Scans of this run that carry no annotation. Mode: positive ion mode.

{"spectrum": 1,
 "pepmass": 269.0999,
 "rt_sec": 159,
 "mz": [269.0971, 181.0607, 247.0503, 185.0656, 133.0653, 121.0654, 167.0289, 252.0923, 111.0258, 136.0731, 169.0100, 227.1231, 249.2349, 104.0530, 203.0562, 211.2010, 221.0795, 260.2003],
 "relInt": [100, 12, 12, 11, 11, 10, 10, 10, 9, 9, 8, 8, 8, 8, 8, 8, 8, 8]}

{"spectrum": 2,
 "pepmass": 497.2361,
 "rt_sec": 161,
 "mz": [497.2360, 495.2346, 184.0132, 346.1152, 454.0274, 450.8802, 327.1348, 120.0741, 203.0928, 151.1157, 465.0520, 237.0358, 267.1259, 203.0372, 166.0929, 359.8326],
 "relInt": [100, 2, 1, 1, 1, 1, 1, 1, 1, 1, 1, 1, 1, 1, 1, 1]}

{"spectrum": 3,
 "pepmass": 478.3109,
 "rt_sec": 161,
 "mz": [459.2804, 476.3067, 133.0854, 89.0582, 460.2838, 177.1117, 221.1384, 249.1171, 461.2868, 134.0889, 265.1650, 415.2498, 478.3118, 87.0424, 371.2270, 309.1913, 178.1154, 90.0615],
 "relInt": [100, 54, 52, 51, 25, 22, 8, 6, 5, 4, 4, 3, 3, 3, 3, 3, 2, 2]}

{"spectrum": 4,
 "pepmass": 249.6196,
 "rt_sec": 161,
 "mz": [227.1036, 205.0913, 233.0696, 161.0638, 145.0161, 207.0541, 189.0415, 183.0799, 163.0279, 139.0497, 196.0852, 225.0638, 174.0723, 234.0769, 181.0370, 215.0579, 231.0534, 89.0565],
 "relInt": [100, 69, 69, 62, 50, 48, 42, 28, 27, 24, 19, 12, 10, 9, 8, 7, 6, 6]}

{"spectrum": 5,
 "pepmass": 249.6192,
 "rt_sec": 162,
 "mz": [227.1053, 233.0690, 205.0917, 189.0428, 145.0162, 207.0551, 161.0642, 183.0785, 139.0517, 174.0709, 163.0267, 152.0583, 231.0534, 215.0607, 89.0590, 126.0438, 146.0193, 228.1110],
 "relInt": [100, 42, 35, 33, 29, 29, 24, 22, 12, 11, 11, 10, 5, 4, 4, 4, 4, 3]}

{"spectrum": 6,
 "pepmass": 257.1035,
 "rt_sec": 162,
 "mz": [257.1047, 138.0314, 182.0591, 160.0450, 204.0716, 205.0157, 147.0368, 249.0463, 235.0910, 89.0583, 179.0029, 160.9879, 137.0341, 192.0098, 207.0186, 226.0861, 146.0397, 133.0199],
 "relInt": [100, 32, 27, 21, 17, 16, 15, 9, 7, 7, 6, 4, 4, 4, 3, 3, 3, 3]}

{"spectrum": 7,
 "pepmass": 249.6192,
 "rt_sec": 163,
 "mz": [227.1054, 205.0921, 233.0696, 189.0432, 145.0170, 183.0770, 161.0640, 207.0540, 163.0288, 139.0512, 174.0737, 196.0865, 89.0582, 218.0981, 207.0853, 228.1055, 234.0686, 204.0958],
 "relInt": [100, 61, 60, 50, 47, 39, 35, 30, 24, 21, 17, 13, 8, 8, 7, 7, 6, 5]}

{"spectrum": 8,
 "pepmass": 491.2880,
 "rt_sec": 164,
 "mz": [473.2588, 103.0379, 437.2364, 133.0848, 89.0581, 474.2626, 491.2883, 177.1124, 87.0424, 147.0644, 235.1169, 191.0903, 131.0683, 427.2518, 221.1378, 475.2724, 175.0953, 207.1186],
 "relInt": [100, 47, 42, 35, 31, 26, 25, 15, 11, 11, 11, 10, 7, 7, 6, 5, 5, 4]}

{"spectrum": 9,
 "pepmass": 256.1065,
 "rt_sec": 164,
 "mz": [256.1066, 227.1043, 205.0907, 225.0873, 205.0127, 160.0441, 174.0731, 183.0788, 139.0520, 146.0397, 161.0644, 203.0733, 138.0325, 159.0507, 179.0004, 189.0477, 207.0537, 145.0199],
 "relInt": [100, 18, 15, 12, 12, 12, 12, 10, 10, 9, 8, 8, 7, 7, 7, 6, 6, 5]}

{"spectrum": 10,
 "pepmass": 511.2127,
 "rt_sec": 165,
 "mz": [509.2218, 511.2132, 451.2148, 393.2063, 452.2198, 145.0148, 233.0679, 163.0937, 109.0956, 321.2221, 509.0823, 509.3063, 233.9758, 142.0770, 341.3824, 389.0526, 271.1565, 289.1243],
 "relInt": [100, 50, 11, 6, 4, 3, 3, 2, 2, 2, 2, 2, 2, 2, 2, 2, 2, 2]}

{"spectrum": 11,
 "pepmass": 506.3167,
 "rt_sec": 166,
 "mz": [451.2114, 504.2701, 89.0575, 487.2356, 103.0376, 506.3185, 87.0416, 147.0682, 383.2267, 133.0841, 488.2533, 339.2061, 393.2049, 103.0742, 415.2532, 235.1181, 177.1158, 504.2292],
 "relInt": [100, 91, 76, 76, 68, 58, 54, 35, 33, 30, 29, 28, 25, 22, 22, 21, 20, 20]}

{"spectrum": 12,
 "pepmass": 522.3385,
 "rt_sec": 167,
 "mz": [503.3062, 520.3326, 133.0850, 89.0582, 504.3096, 177.1116, 271.1303, 221.1381, 265.1640, 309.1902, 505.3109, 522.3387, 459.2814, 87.0429, 134.0892, 415.2516, 131.0699, 353.2172],
 "relInt": [100, 88, 47, 44, 23, 22, 19, 7, 5, 4, 4, 4, 3, 3, 3, 2, 2, 2]}

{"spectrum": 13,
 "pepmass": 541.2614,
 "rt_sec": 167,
 "mz": [541.2629, 539.2637, 207.0665, 277.1067, 401.7142],
 "relInt": [100, 1, 1, 1, 1]}

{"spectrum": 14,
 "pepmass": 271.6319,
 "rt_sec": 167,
 "mz": [249.1171, 233.0687, 189.0436, 207.0549, 145.0167, 227.1034, 251.0813, 161.0637, 205.0897, 183.0782, 174.0706, 163.0276, 218.0993, 196.0856, 89.0576, 240.1134, 152.0568, 139.0493],
 "relInt": [100, 53, 44, 40, 34, 31, 23, 21, 20, 16, 14, 14, 14, 11, 11, 7, 7, 6]}

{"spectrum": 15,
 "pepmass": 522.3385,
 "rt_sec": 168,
 "mz": [503.3058, 520.3331, 133.0851, 89.0583, 504.3095, 177.1116, 271.1301, 221.1383, 522.3386, 505.3111, 265.1638, 87.0428, 309.1911, 459.2805, 134.0886, 415.2544, 131.0693, 90.0615],
 "relInt": [100, 88, 44, 43, 21, 19, 12, 7, 5, 5, 5, 3, 3, 3, 3, 2, 2, 2]}

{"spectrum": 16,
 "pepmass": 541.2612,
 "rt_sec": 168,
 "mz": [539.2676, 541.2629, 481.2614, 482.2665],
 "relInt": [100, 65, 13, 4]}

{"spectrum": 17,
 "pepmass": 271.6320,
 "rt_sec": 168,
 "mz": [249.1178, 233.0691, 189.0437, 227.1044, 145.0161, 251.0808, 161.0635, 207.0530, 205.0911, 183.0786, 163.0275, 196.0850, 152.0595, 218.0996, 240.1129, 139.0496, 234.0756, 89.0586],
 "relInt": [100, 39, 39, 36, 33, 23, 20, 20, 17, 13, 12, 10, 9, 7, 6, 6, 6, 5]}

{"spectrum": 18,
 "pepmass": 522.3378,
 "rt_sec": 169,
 "mz": [503.3063, 520.3327, 89.0581, 133.0851, 504.3104, 177.1115, 221.1373, 265.1633, 505.3131, 522.3383, 309.1898, 87.0428, 134.0890, 459.2788, 353.2141, 90.0620, 415.2545, 178.1146],
 "relInt": [100, 90, 46, 42, 22, 21, 7, 5, 5, 5, 3, 3, 2, 2, 2, 2, 2, 2]}

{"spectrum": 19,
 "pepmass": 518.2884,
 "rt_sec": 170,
 "mz": [503.3059, 133.0849, 89.0581, 103.0376, 177.1120, 504.3076, 221.1371, 87.0420, 518.2849, 131.0697, 235.1178, 175.0975, 265.1631, 191.0909, 147.0628, 134.0882, 279.1411, 459.2713],
 "relInt": [100, 56, 48, 23, 20, 14, 9, 7, 6, 5, 5, 4, 4, 4, 4, 3, 3, 3]}

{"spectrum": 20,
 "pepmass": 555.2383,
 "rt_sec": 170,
 "mz": [555.2382, 553.2474, 495.2413, 552.3004, 521.1498, 327.1030, 126.0952, 437.2393, 494.1262, 496.2399, 537.7532, 553.1901, 486.0601, 303.1051, 551.3603, 372.1297, 371.2244, 413.2767],
 "relInt": [100, 75, 8, 4, 3, 3, 3, 3, 3, 3, 3, 3, 3, 3, 3, 3, 2, 2]}

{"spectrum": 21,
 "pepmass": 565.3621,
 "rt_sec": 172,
 "mz": [547.3323, 89.0581, 133.0851, 565.3615, 548.3349, 177.1113, 221.1383, 549.3404, 293.1433, 265.1640, 87.0424, 131.0706, 134.0884, 309.1911, 503.3054, 353.2148, 178.1162, 175.0963],
 "relInt": [100, 53, 51, 43, 28, 20, 6, 6, 5, 5, 5, 4, 4, 3, 3, 3, 2, 2]}

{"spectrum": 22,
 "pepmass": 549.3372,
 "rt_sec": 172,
 "mz": [547.3322, 133.0851, 89.0584, 177.1117, 221.1380, 265.1644, 309.1904, 87.0424, 549.3375, 134.0884, 503.3053, 175.0959, 131.0692, 353.2167, 178.1150, 459.2778, 90.0614, 397.2427],
 "relInt": [100, 89, 73, 51, 19, 11, 7, 7, 6, 6, 5, 5, 5, 5, 4, 4, 3, 3]}

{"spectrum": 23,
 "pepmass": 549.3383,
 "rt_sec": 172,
 "mz": [547.3325, 133.0851, 89.0583, 177.1116, 221.1378, 265.1643, 309.1900, 549.3384, 134.0884, 353.2168, 87.0427, 503.3055, 178.1153, 175.0959, 131.0692, 459.2799, 397.2428, 415.2524],
 "relInt": [100, 87, 61, 54, 21, 12, 9, 6, 6, 6, 6, 6, 6, 5, 5, 4, 3, 3]}

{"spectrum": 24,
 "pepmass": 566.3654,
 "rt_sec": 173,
 "mz": [564.3586, 547.3323, 133.0851, 89.0583, 548.3360, 177.1115, 293.1432, 566.3657, 221.1388, 549.3402, 87.0426, 265.1649, 134.0883, 309.1914, 131.0691, 503.3045, 175.0953, 178.1157],
 "relInt": [100, 64, 36, 32, 16, 15, 7, 5, 5, 4, 3, 3, 2, 2, 2, 2, 1, 1]}

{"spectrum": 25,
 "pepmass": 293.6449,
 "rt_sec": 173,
 "mz": [271.1305, 277.0948, 233.0700, 249.1183, 145.0162, 189.0448, 251.0801, 207.0548, 183.0768, 161.0653, 196.0861, 218.0981, 205.0908, 227.1052, 163.0281, 174.0735, 89.0583, 240.1133],
 "relInt": [100, 54, 53, 37, 35, 32, 31, 30, 26, 21, 20, 18, 17, 16, 14, 11, 10, 9]}

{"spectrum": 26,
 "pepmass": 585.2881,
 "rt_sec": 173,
 "mz": [585.2882, 583.2935, 525.2853, 526.3053, 293.1418, 583.1754],
 "relInt": [100, 42, 7, 1, 1, 1]}

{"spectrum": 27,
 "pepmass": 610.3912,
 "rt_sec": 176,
 "mz": [608.3853, 591.3586, 133.0853, 89.0583, 592.3624, 177.1114, 610.3911, 221.1373, 593.3632, 134.0882, 87.0429, 315.1566, 309.1914, 265.1640, 175.0948, 353.2178, 131.0699, 90.0618],
 "relInt": [100, 44, 28, 27, 11, 11, 7, 3, 3, 2, 2, 2, 2, 2, 1, 1, 1, 1]}

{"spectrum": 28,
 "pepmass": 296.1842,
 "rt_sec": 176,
 "mz": [89.0581, 133.0848, 177.1127, 124.0805, 102.0665, 155.0983, 80.0536, 146.0941, 87.0429, 134.0871, 111.0721, 168.1077, 221.1398, 90.0620, 131.0700, 164.1062, 222.1384, 296.1823],
 "relInt": [100, 77, 33, 23, 22, 20, 12, 9, 6, 6, 6, 4, 3, 3, 2, 2, 2, 2]}

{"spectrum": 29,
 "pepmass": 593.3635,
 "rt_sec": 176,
 "mz": [591.3594, 133.0851, 89.0583, 177.1118, 221.1384, 265.1647, 309.1904, 87.0424, 593.3632, 134.0886, 353.2168, 547.3326, 131.0697, 175.0962, 397.2432, 178.1155, 503.3080, 90.0619],
 "relInt": [100, 69, 55, 44, 16, 9, 7, 6, 6, 5, 5, 5, 5, 4, 4, 3, 3, 3]}

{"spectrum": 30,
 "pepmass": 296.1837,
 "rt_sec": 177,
 "mz": [89.0582, 133.0852, 177.1124, 102.0668, 124.0795, 155.0989, 80.0529, 146.0935, 199.1244, 134.0887, 90.0613, 221.1370, 87.0426, 178.1142, 168.1067, 111.0700, 131.0717, 164.1039],
 "relInt": [100, 94, 31, 30, 29, 25, 23, 12, 7, 7, 6, 5, 4, 4, 3, 3, 3, 3]}

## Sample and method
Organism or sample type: Homo sapiens
Instrument: maXis impact HD
Material: stool (fecal swab)
Method: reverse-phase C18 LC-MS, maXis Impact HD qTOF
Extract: 90% ethanol-water
Project: American Gut Phase 1 - Metabolomics
Keywords: human, stool, fecal, metabolome
